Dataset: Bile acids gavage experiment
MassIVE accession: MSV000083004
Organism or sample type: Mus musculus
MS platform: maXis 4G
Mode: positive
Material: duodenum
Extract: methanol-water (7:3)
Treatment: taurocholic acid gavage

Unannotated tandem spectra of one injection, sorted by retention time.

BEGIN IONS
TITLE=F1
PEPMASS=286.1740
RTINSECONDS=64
84.086 8
86.101 10
110.039 14
110.077 10
130.090 8
153.043 100
154.026 22
154.045 8
175.119 14
215.141 18
END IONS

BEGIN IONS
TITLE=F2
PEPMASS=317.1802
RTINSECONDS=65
86.101 49
110.075 22
116.076 30
129.106 34
143.120 64
148.063 24
171.116 21
173.130 29
185.164 26
215.138 100
END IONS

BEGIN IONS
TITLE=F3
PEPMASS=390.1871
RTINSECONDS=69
86.101 34
155.084 23
173.089 22
187.107 27
197.131 59
201.086 29
201.125 26
215.138 100
243.138 31
259.091 53
END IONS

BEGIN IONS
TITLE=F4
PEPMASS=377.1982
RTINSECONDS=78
86.103 17
136.064 70
143.119 47
148.063 23
152.057 31
159.077 19
183.114 24
191.103 20
201.123 100
229.118 20
END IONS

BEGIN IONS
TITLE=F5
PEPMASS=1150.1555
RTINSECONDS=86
229.155 100
230.158 12
231.170 16
232.167 2
END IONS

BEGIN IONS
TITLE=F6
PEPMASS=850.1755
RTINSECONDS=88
87.101 2
185.168 2
229.154 100
230.158 13
231.170 18
232.173 2
363.193 1
622.029 2
622.058 2
807.992 6
END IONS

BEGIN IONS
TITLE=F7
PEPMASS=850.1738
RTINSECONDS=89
183.146 2
204.089 2
229.155 100
230.158 13
231.169 14
343.160 3
518.247 2
622.037 3
807.996 8
808.993 2
END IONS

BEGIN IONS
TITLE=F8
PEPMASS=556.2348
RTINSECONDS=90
110.076 100
173.058 8
195.088 53
196.089 8
203.096 8
292.104 8
310.119 13
425.144 18
443.146 14
556.241 42
END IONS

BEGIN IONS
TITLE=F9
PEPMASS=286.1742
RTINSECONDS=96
84.052 9
95.028 9
110.076 20
112.054 64
116.073 9
129.106 21
130.088 10
136.065 100
156.078 10
244.164 9
END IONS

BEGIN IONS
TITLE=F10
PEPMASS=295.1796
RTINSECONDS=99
84.086 20
97.032 14
110.074 11
112.054 49
129.104 26
135.033 13
152.059 100
153.043 15
159.113 18
183.151 11
END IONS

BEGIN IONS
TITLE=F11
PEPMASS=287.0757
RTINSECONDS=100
94.045 3
95.030 7
110.071 3
112.055 39
129.102 4
131.085 3
136.064 100
137.066 11
173.095 4
189.122 4
END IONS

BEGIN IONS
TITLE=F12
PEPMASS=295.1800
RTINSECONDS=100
84.083 14
97.033 16
112.054 60
120.082 8
129.104 19
130.086 6
135.033 13
152.059 100
153.043 26
159.115 17
END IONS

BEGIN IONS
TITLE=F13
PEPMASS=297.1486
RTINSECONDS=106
84.083 12
95.027 12
112.054 61
129.104 32
135.036 12
136.076 10
152.058 100
153.045 20
187.106 8
279.132 13
END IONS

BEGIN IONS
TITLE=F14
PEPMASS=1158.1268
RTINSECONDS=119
149.063 2
166.085 20
191.124 2
232.170 2
233.152 3
237.123 100
238.121 11
437.245 2
922.026 6
923.016 3
END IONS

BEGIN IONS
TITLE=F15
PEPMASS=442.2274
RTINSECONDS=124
116.074 29
129.106 11
131.084 29
141.104 100
159.078 19
169.100 48
170.101 13
187.108 39
255.140 8
256.129 8
END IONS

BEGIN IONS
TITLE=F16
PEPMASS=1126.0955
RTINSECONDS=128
146.065 3
188.071 78
189.074 11
205.098 100
206.100 10
207.104 1
922.014 15
923.022 4
END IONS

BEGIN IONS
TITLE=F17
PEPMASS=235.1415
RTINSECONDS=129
84.087 11
87.104 6
110.075 100
120.085 15
142.068 9
156.073 16
157.079 8
165.078 6
166.086 6
175.120 8
END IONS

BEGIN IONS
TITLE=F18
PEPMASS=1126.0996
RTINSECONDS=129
132.087 2
146.065 3
159.095 1
188.072 73
189.076 11
190.074 1
205.097 100
206.101 10
922.004 12
923.017 5
END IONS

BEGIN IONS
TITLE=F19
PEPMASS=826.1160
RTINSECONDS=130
132.085 2
146.064 4
159.097 2
188.071 41
189.072 6
205.096 21
206.095 3
622.028 100
623.030 17
624.033 3
END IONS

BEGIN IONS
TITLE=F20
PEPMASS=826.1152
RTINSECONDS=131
188.072 58
189.075 9
191.076 1
205.098 30
206.102 5
477.985 2
540.017 2
622.029 100
623.027 12
624.017 3
END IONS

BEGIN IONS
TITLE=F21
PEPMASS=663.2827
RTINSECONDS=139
201.123 69
217.082 29
229.117 100
245.113 48
330.129 34
344.142 28
360.103 30
459.170 100
530.255 28
558.247 37
END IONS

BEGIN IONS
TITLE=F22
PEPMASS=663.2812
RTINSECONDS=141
201.124 74
229.117 91
231.060 28
330.127 26
342.087 21
344.145 30
360.101 38
459.167 100
460.171 23
558.237 20
END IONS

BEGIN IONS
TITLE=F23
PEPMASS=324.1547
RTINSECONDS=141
84.084 11
102.059 10
110.075 21
120.084 100
129.107 10
147.115 15
173.132 9
175.120 20
177.104 28
255.149 8
END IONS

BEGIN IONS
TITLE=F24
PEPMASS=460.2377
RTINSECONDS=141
86.102 45
102.060 30
110.076 23
112.055 66
136.064 100
152.062 56
156.079 43
187.107 26
215.139 25
257.122 25
END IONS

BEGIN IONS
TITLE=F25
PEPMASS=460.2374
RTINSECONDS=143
86.101 15
97.034 16
112.055 77
129.106 19
136.064 100
152.058 83
156.080 24
173.093 20
201.087 21
245.112 12
END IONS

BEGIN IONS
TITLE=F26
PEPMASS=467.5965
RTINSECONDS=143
97.033 17
112.055 17
129.105 14
152.059 100
156.079 9
173.093 8
188.067 9
235.115 8
248.078 8
261.141 12
END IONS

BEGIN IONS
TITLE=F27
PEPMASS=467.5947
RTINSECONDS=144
102.060 11
112.056 23
136.065 12
152.058 100
153.063 11
156.079 12
217.084 14
235.120 11
235.145 16
253.124 10
END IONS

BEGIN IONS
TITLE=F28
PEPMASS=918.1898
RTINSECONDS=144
244.095 37
245.115 28
291.026 30
348.069 31
384.113 100
385.115 28
533.255 33
535.257 29
573.153 63
918.186 30
END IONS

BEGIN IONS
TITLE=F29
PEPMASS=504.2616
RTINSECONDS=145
86.103 20
129.105 41
159.079 23
169.099 20
187.074 29
187.108 27
201.125 25
217.118 100
241.078 23
257.112 29
END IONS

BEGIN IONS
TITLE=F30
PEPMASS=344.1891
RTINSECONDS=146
84.087 36
86.102 50
110.077 58
116.074 27
129.106 100
157.104 31
175.119 28
201.125 28
230.112 27
272.171 31
END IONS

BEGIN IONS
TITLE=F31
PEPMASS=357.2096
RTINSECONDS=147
84.084 16
86.101 32
110.076 100
120.084 16
129.106 43
141.108 20
155.083 25
167.095 17
167.122 15
187.145 23
END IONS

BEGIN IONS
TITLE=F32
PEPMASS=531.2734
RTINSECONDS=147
159.093 100
160.100 14
170.061 15
185.094 19
186.126 14
197.131 16
203.104 16
204.134 75
213.088 22
390.210 32
END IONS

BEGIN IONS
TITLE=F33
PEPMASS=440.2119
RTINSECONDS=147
110.075 56
143.120 63
171.115 31
199.109 24
217.119 100
227.104 29
267.108 27
355.161 33
356.147 34
396.152 31
END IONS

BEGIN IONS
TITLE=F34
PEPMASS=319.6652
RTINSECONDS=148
84.049 17
86.101 15
110.075 100
120.083 15
131.080 15
136.080 18
155.085 22
156.079 88
195.086 15
212.106 44
END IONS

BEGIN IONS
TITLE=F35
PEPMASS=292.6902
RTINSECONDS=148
84.087 23
86.103 35
110.075 100
112.056 25
120.084 41
129.104 35
136.065 25
147.116 35
156.080 63
175.122 22
END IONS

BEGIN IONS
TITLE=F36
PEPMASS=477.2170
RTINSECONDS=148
120.084 46
129.104 18
136.078 16
165.103 27
185.094 22
199.108 20
201.125 100
203.103 55
213.084 17
244.130 15
END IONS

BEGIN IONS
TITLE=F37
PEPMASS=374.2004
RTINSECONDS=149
84.085 28
86.101 42
129.105 90
132.105 46
143.120 33
147.078 36
175.122 31
189.126 100
213.083 28
240.136 29
END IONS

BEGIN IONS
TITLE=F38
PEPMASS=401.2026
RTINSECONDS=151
116.074 61
129.104 70
155.084 43
156.078 41
157.134 43
187.109 100
201.087 63
203.102 58
215.103 88
244.129 75
END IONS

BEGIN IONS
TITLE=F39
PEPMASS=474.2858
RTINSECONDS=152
113.073 31
129.107 64
130.054 42
147.078 100
170.047 34
185.091 33
187.109 70
199.179 45
231.099 41
248.126 45
END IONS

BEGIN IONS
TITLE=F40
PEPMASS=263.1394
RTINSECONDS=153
84.087 33
110.074 55
115.060 22
120.083 19
130.069 60
132.084 100
142.068 38
144.083 44
159.097 28
170.063 26
END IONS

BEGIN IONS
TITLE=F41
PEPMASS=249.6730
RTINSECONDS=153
86.102 32
110.075 18
115.089 7
116.074 14
130.100 14
140.083 13
158.095 19
175.121 100
176.125 7
185.106 6
END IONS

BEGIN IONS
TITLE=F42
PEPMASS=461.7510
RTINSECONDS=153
129.106 48
141.105 53
169.100 50
187.108 100
217.082 33
231.098 36
240.135 56
244.129 34
313.141 47
390.713 45
END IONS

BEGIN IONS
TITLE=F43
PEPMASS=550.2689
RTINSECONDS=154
110.077 15
129.106 19
185.095 20
187.144 18
189.087 51
203.104 20
215.140 33
217.082 100
221.111 19
231.103 19
END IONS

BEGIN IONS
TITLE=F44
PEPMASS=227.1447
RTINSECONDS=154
83.065 11
84.086 10
86.101 10
95.063 4
110.075 100
111.078 6
120.085 5
129.106 6
156.079 42
157.138 4
END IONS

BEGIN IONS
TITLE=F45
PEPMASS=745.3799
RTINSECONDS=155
175.121 11
203.103 6
258.108 4
288.118 5
317.149 4
329.147 8
488.272 4
742.370 5
743.370 3
745.383 100
END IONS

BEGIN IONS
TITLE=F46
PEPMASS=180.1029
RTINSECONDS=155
77.045 8
91.060 20
102.050 5
103.058 100
104.061 11
118.071 6
119.077 5
120.084 43
121.086 10
130.069 5
END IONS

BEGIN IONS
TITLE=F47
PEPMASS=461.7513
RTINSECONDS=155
102.059 39
129.106 62
185.093 38
187.108 100
200.104 44
201.087 75
203.067 39
215.139 60
243.134 85
244.093 52
END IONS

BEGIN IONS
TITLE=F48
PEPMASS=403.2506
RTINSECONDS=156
86.102 100
102.060 31
110.074 34
129.105 46
141.069 24
143.120 39
159.079 26
173.093 35
185.166 51
191.104 35
END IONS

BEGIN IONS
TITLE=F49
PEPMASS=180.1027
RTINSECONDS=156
77.046 7
84.086 3
91.057 13
93.075 3
103.058 100
104.060 13
120.085 41
121.089 5
146.064 4
158.061 2
END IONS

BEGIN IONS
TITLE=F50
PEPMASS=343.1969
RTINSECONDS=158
86.102 68
110.077 59
129.104 72
143.120 72
155.084 58
156.078 58
175.120 100
201.125 77
229.156 71
309.148 64
END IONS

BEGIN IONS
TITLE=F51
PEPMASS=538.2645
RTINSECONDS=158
102.058 17
129.106 49
133.063 100
227.064 43
229.120 18
242.186 27
244.091 45
262.102 25
385.209 22
470.295 16
END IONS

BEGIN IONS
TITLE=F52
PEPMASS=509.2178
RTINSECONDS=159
110.074 35
129.104 34
155.120 84
156.080 100
203.121 97
231.114 33
239.116 31
244.133 30
245.111 40
257.120 55
END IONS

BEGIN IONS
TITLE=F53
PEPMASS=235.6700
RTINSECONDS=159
84.086 33
86.101 30
103.058 46
110.074 63
120.084 100
129.105 10
130.088 30
147.114 18
156.074 12
175.118 14
END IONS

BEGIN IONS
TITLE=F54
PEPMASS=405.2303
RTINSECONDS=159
84.050 49
86.102 49
110.075 48
120.085 24
129.106 32
143.122 32
156.083 25
173.096 33
173.131 100
201.123 29
END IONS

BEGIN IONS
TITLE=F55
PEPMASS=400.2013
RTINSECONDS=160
110.073 17
129.104 31
143.121 17
145.098 14
156.079 17
157.134 17
187.109 31
217.118 100
218.122 13
229.155 16
END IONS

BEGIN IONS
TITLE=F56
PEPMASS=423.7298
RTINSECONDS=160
102.059 18
120.084 100
129.105 49
136.078 15
175.121 14
191.119 29
230.151 10
248.160 15
255.145 32
343.208 27
END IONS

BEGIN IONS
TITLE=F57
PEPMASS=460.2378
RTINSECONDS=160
86.102 61
129.106 100
130.053 63
169.098 67
186.125 83
197.091 59
199.110 68
214.117 65
215.139 88
230.076 58
END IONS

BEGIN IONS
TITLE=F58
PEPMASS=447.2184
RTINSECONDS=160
147.078 39
159.079 35
173.129 41
187.072 90
187.109 37
200.140 47
201.124 48
217.119 100
228.132 48
243.133 82
END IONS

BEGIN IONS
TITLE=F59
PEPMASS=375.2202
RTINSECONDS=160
86.102 27
110.076 26
129.105 100
143.120 78
171.115 28
173.129 68
187.109 25
205.117 33
233.130 27
279.134 25
END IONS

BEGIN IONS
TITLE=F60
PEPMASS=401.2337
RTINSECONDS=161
86.101 32
110.075 45
116.073 27
129.106 53
141.105 23
143.120 28
157.137 29
183.113 52
213.088 23
217.119 100
END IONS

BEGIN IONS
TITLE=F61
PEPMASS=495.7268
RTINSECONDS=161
129.105 58
131.084 100
136.077 44
147.078 37
156.079 45
159.077 45
171.115 37
185.168 38
216.098 35
245.111 52
END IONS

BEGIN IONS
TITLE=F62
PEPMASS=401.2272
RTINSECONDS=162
84.087 24
129.106 73
133.064 34
143.121 41
183.114 29
186.127 41
187.109 66
201.124 28
217.119 100
229.154 63
END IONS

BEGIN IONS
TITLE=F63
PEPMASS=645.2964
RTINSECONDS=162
110.076 5
156.079 13
235.119 16
253.128 84
254.133 20
302.098 4
501.210 5
514.251 5
642.251 100
643.255 65
END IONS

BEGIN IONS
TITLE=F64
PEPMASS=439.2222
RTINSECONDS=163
110.075 38
143.120 54
171.115 27
215.140 100
267.109 28
354.172 67
354.672 20
356.144 29
396.151 26
424.146 24
END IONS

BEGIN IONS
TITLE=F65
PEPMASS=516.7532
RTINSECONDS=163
129.106 44
147.079 50
147.114 19
240.133 18
246.145 73
254.149 100
272.160 64
278.152 25
343.231 20
371.227 25
END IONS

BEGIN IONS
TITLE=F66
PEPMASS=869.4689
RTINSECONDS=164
156.078 5
204.091 5
245.187 6
297.191 7
325.183 9
358.214 5
474.246 5
568.347 14
639.375 7
869.473 100
END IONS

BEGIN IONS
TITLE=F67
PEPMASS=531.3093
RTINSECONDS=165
130.053 29
147.079 75
173.130 36
183.114 51
187.144 28
201.088 37
201.124 69
215.139 20
218.113 100
296.196 61
END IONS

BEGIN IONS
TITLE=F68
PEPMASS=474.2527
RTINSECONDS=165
86.101 100
129.106 50
130.052 33
143.119 47
171.115 47
199.182 34
201.123 69
215.138 43
228.134 36
229.120 33
END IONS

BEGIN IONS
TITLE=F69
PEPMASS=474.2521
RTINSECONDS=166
86.102 37
129.105 44
131.121 27
143.122 39
173.095 30
183.113 28
197.127 28
201.124 60
215.139 100
229.117 48
END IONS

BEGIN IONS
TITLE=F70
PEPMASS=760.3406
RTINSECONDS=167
249.107 30
326.169 21
377.203 16
454.225 22
499.252 13
757.368 14
757.413 14
758.352 16
758.418 22
760.343 100
END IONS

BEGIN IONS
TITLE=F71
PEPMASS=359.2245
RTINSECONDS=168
84.050 39
84.087 70
86.102 68
110.075 75
129.106 100
136.081 32
143.120 68
156.077 32
182.131 57
183.114 50
END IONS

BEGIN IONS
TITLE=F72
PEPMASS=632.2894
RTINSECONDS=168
143.119 41
173.097 40
187.109 100
201.125 49
217.119 45
228.135 63
229.124 44
244.129 45
274.139 76
316.111 43
END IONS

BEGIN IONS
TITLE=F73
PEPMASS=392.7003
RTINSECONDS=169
102.058 33
110.075 67
120.085 28
129.104 69
130.053 37
148.062 51
166.064 41
197.131 30
203.103 100
237.134 71
END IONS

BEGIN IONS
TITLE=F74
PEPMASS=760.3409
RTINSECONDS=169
249.110 20
272.168 18
326.169 20
377.202 18
454.229 21
478.255 16
516.264 15
757.413 56
758.415 61
760.348 100
END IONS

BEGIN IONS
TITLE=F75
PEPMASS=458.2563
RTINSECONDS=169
86.102 61
110.076 64
129.106 69
147.078 55
185.166 45
187.109 100
215.141 84
229.153 94
243.135 58
245.116 53
END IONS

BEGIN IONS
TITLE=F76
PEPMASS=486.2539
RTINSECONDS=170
120.085 23
129.105 25
141.105 31
169.100 38
197.129 29
199.109 28
215.139 100
229.119 23
243.134 23
268.166 19
END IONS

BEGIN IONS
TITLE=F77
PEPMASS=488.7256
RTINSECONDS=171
120.084 100
177.104 16
191.118 13
215.139 13
243.134 12
255.145 23
272.170 11
276.133 37
343.207 38
458.234 24
END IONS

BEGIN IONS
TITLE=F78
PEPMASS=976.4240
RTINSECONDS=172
343.216 6
346.125 10
417.194 5
443.174 8
445.197 8
532.224 100
533.230 29
534.230 6
542.239 4
545.294 4
END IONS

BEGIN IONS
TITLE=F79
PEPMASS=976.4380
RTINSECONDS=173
245.115 7
328.134 7
343.221 8
346.122 7
443.180 9
445.192 16
532.224 70
533.221 19
974.465 7
976.448 100
END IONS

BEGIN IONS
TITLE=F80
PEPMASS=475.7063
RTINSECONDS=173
86.103 36
120.084 100
129.106 62
169.137 81
187.109 53
201.124 43
215.138 59
229.118 42
247.111 78
262.139 49
END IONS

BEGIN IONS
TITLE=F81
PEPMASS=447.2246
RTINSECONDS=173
86.102 32
110.074 29
116.073 38
129.105 35
136.078 100
141.104 94
147.078 27
169.097 82
171.149 28
173.130 28
END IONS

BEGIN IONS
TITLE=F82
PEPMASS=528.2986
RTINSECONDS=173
129.105 25
136.080 28
147.080 25
156.078 24
183.151 100
201.125 40
211.146 52
229.154 46
261.146 32
358.197 33
END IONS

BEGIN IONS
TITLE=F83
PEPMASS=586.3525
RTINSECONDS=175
129.105 25
171.152 43
187.109 35
199.145 70
200.141 24
211.148 26
215.139 28
228.134 100
327.200 91
398.275 26
END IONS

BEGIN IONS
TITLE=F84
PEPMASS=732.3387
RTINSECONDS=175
129.104 44
147.079 38
187.108 52
201.087 33
213.088 49
215.139 92
229.116 33
243.135 100
244.093 37
300.154 42
END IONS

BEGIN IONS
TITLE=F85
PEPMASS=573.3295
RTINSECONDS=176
129.104 58
155.083 58
156.077 60
173.131 60
185.093 75
201.124 87
215.138 100
229.115 58
229.155 99
573.334 100
END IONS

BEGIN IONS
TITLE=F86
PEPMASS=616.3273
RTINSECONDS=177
141.106 26
169.098 43
226.117 28
230.112 21
243.132 24
254.149 20
272.161 23
327.167 19
345.176 100
346.174 19
END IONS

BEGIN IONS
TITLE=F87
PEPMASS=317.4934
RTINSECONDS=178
84.085 47
86.103 87
110.075 100
129.105 63
136.080 30
156.080 40
159.114 47
173.130 52
175.122 25
205.121 45
END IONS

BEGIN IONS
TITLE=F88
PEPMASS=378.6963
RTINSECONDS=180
110.075 37
120.083 15
129.104 26
150.059 13
156.079 100
173.130 26
183.113 25
201.125 32
217.084 21
269.161 27
END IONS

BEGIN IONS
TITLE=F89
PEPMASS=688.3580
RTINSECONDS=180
215.138 48
228.134 33
243.111 68
297.153 29
314.180 100
342.176 37
371.199 31
541.313 29
569.303 33
688.362 50
END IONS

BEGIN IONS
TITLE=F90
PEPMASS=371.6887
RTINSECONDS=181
86.101 12
110.075 45
129.106 19
131.084 32
156.079 100
157.135 12
159.079 15
173.130 10
201.125 10
269.161 19
END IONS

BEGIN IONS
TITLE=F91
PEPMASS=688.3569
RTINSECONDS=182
129.104 43
169.099 45
201.124 48
215.140 100
230.115 55
243.133 87
244.136 44
244.167 83
314.176 81
342.178 64
END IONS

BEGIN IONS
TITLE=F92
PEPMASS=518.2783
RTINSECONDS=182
86.102 34
129.106 40
171.113 29
173.129 100
186.089 70
200.141 57
201.124 86
215.139 31
243.133 60
279.133 63
END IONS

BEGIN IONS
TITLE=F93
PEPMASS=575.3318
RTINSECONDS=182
147.079 48
187.109 41
201.124 57
215.139 84
227.174 37
229.153 79
243.136 46
248.123 100
330.165 38
575.332 44
END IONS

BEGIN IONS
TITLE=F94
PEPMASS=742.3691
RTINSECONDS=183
147.079 24
156.079 67
201.123 23
229.155 24
269.163 43
325.185 23
440.242 22
474.210 22
558.256 34
742.371 100
END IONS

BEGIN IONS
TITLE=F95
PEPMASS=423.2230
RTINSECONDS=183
86.101 27
110.075 31
120.083 42
129.105 100
143.120 31
173.132 27
177.104 50
205.098 50
215.139 42
217.118 44
END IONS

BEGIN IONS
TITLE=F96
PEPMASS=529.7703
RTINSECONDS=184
171.113 30
185.130 28
187.108 53
201.124 44
229.120 30
229.154 100
242.151 67
244.130 27
245.114 30
302.136 56
END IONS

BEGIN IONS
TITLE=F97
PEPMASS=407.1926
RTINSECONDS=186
86.102 48
110.075 97
120.084 91
129.105 82
132.083 50
136.078 60
143.119 75
159.093 100
187.074 62
263.134 55
END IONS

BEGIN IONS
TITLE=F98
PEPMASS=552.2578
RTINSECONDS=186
120.084 20
129.106 23
136.077 70
187.110 21
201.127 23
217.119 100
243.132 24
244.132 25
279.098 38
318.166 56
END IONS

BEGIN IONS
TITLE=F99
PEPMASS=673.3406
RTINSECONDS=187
187.108 28
201.126 27
217.118 100
227.104 23
229.118 24
243.135 26
244.130 28
286.178 24
328.154 24
357.205 30
END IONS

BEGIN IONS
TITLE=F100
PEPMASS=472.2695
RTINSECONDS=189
86.102 53
129.105 100
143.120 79
147.079 51
185.166 40
187.148 41
201.123 46
203.105 66
229.155 44
244.163 44
END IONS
